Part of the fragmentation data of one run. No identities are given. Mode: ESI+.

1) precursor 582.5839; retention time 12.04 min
254.2804	15
282.2784	6
282.3172	11
286.3160	7
298.3079	46
299.3102	24
311.2922	54
312.2950	15
343.3295	6
372.3372	7
520.5847	7
541.4495	9
579.6052	6
582.5818	100

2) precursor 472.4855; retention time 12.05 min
123.0817	14
172.1139	16
183.0885	14
241.2583	13
246.2210	14
311.3145	15
329.1500	14
331.0897	13
405.2915	12
432.3841	13
435.9340	14
470.2976	21
470.5252	28
472.4818	100

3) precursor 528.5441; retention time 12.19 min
110.1039	14
254.2809	21
268.3143	13
282.3073	20
283.3180	15
361.3754	15
381.1463	14
485.4167	23
491.4314	13
508.5450	14
525.5765	100
526.5220	14
526.5731	29
528.5447	54

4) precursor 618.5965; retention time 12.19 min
124.0376	18
124.0855	23
166.1409	17
256.8214	17
279.0847	18
302.0625	19
497.5008	20
558.5057	19
559.5020	42
560.5285	21
561.5239	17
615.5144	31
616.5643	33
618.5969	100

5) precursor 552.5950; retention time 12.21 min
254.2801	40
256.2694	22
264.2666	74
266.2786	21
268.2980	43
271.3034	21
282.3107	100
284.3016	22
494.5687	40
495.5724	19
532.5532	21
550.5967	22
550.6344	22
552.5942	26

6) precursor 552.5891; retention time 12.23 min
250.2472	41
254.2797	55
264.2620	41
268.2932	43
271.3097	30
282.2762	34
282.3127	100
283.3190	59
494.5617	38
496.5855	26
507.5636	37
534.5584	27
550.5816	45
550.6313	32

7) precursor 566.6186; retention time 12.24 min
167.0904	7
235.0262	7
256.2609	7
264.2658	12
268.2869	10
282.3107	39
283.2579	9
296.3236	8
311.2898	100
510.5611	8
511.5348	7
522.5280	13
564.5824	8
564.6186	7

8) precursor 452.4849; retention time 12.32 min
109.1253	3
112.1151	3
172.0005	3
194.0161	3
214.2382	3
214.2655	3
217.1930	3
228.2322	7
229.2509	3
256.2648	14
295.1725	4
298.3059	3
313.3427	3
452.4851	100

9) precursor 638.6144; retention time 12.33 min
135.1207	11
151.1468	11
165.1507	12
165.1712	12
250.2555	22
257.2237	11
264.2671	100
265.2666	29
282.2824	17
282.3164	18
510.5736	13
511.5587	11
593.5988	12
602.5903	17

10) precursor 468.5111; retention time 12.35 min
144.1222	9
157.1631	9
182.1888	10
226.2482	11
230.2368	9
240.2671	10
245.2740	9
254.2829	25
256.2665	9
268.2929	17
407.0711	9
450.5117	12
466.5326	100
468.5118	48

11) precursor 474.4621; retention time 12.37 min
123.0396	13
123.1190	13
124.0871	12
129.1014	14
157.0055	14
222.1822	13
249.0800	13
285.1802	15
325.3376	12
361.2751	12
415.2163	14
472.3450	13
472.4866	100
474.4564	17

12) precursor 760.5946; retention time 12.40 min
104.1129	8
152.0815	6
184.0719	100
185.0779	11
214.1562	8
235.1602	8
241.0775	6
283.2584	6
428.1228	7
494.5687	18
495.5573	6
573.4841	6
663.6215	6
757.7136	7

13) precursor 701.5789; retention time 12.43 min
110.0599	12
120.9726	15
184.0739	100
195.0034	12
200.1082	13
207.1203	11
249.1298	12
255.2956	17
315.1915	13
347.2152	12
474.4890	14
494.5688	15
641.4937	16
701.5716	26

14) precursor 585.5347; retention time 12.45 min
150.0292	13
155.0722	13
226.9563	15
282.3191	12
286.3031	13
307.3058	24
308.2913	52
312.2898	14
325.3185	44
452.4751	17
455.8881	13
568.5533	12
582.5823	15
585.5352	100

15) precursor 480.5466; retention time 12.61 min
98.0824	11
139.1183	11
150.1009	11
181.0387	11
188.0381	13
228.2739	14
237.1898	12
257.3006	12
284.3042	13
335.2616	11
363.2878	12
436.4600	14
478.4900	16
480.5480	100

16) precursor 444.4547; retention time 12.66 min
123.1103	11
127.1170	12
202.9622	10
249.1837	12
251.0764	11
261.0360	13
261.1837	10
292.2263	12
296.1612	11
361.3286	15
397.2195	14
398.3217	11
435.1288	11
444.4575	100

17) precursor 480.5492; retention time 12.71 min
124.0944	11
127.1020	16
144.1083	12
149.0905	11
163.0644	12
195.0940	17
212.2430	11
215.2570	11
243.2937	11
252.2642	11
284.2852	11
395.1125	11
478.3266	12
480.5544	100

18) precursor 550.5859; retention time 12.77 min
109.0994	27
226.2521	38
254.2818	55
267.2788	28
268.2933	24
270.3142	41
282.3142	100
283.3207	23
492.5418	26
494.5689	23
506.5574	47
533.5529	27
548.3540	23
548.5757	33

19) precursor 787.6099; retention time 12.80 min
124.0890	28
129.0452	18
149.1312	14
167.0967	16
184.0723	100
185.0872	20
494.5578	32
505.3392	14
575.3393	14
578.5194	15
689.6327	17
725.5162	16
784.5776	26
785.5888	25

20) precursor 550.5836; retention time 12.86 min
254.2814	45
270.3141	30
282.3104	100
283.3091	28
294.2000	27
296.3269	34
464.5058	41
492.5202	25
506.5584	54
532.5361	35
533.5453	39
534.5511	41
548.4940	25
548.5699	35

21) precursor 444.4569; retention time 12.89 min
97.1008	16
118.0854	14
135.0794	19
147.0507	17
176.0614	14
179.1398	12
186.1028	13
205.1632	16
293.1823	16
352.2344	13
398.2943	13
399.3280	17
401.3520	12
444.4539	100

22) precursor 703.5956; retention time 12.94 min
169.1349	18
184.0726	100
184.1034	17
185.0720	25
186.0761	26
421.1467	18
449.3159	17
494.5681	27
603.4822	18
643.5615	22
700.6766	18
701.5616	40
701.6870	26
703.5877	44

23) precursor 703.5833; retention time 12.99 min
125.0019	9
132.1039	10
136.0064	15
184.0726	100
185.0778	13
200.1827	10
347.3349	10
590.5555	9
641.5399	10
641.6281	16
643.6021	17
643.6964	10
683.5447	9
701.5690	37

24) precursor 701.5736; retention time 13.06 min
98.9903	10
135.1241	12
164.0780	11
184.0718	100
216.9245	8
297.1300	9
315.1845	8
339.3405	9
631.5362	8
641.5496	11
641.5962	9
698.6717	8
699.5128	10
701.5672	39

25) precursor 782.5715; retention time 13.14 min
124.0886	15
146.9804	83
184.0729	94
185.0691	20
374.7469	24
526.3262	16
599.4976	28
722.5248	15
723.4921	67
724.5044	20
725.4890	19
725.5416	14
726.5734	18
782.5675	100

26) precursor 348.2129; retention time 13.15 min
99.0898	10
107.0603	14
122.1094	11
139.0819	9
148.0854	67
149.0849	11
155.1067	9
178.0912	9
182.0526	11
206.1370	22
230.0422	10
230.1396	100
231.1428	17
248.1507	13

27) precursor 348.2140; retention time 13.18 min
148.0852	75
149.0895	34
190.0946	15
206.1401	57
207.1269	23
230.1395	100
230.1894	14
231.1374	14
232.1407	13
248.1503	21
249.1503	15
269.1380	15
289.2037	15
330.1072	13

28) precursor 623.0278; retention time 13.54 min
122.0584	77
161.0242	73
263.1057	67
288.9903	69
298.0977	77
328.9303	65
336.8262	73
339.2788	86
354.9822	79
432.8783	78
452.9616	92
468.3857	100
478.0045	87
623.0329	96

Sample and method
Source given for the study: Homo sapiens
MS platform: maXis
Dose: pH 5.5
Data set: WinCF pH Experiment Dec 2015
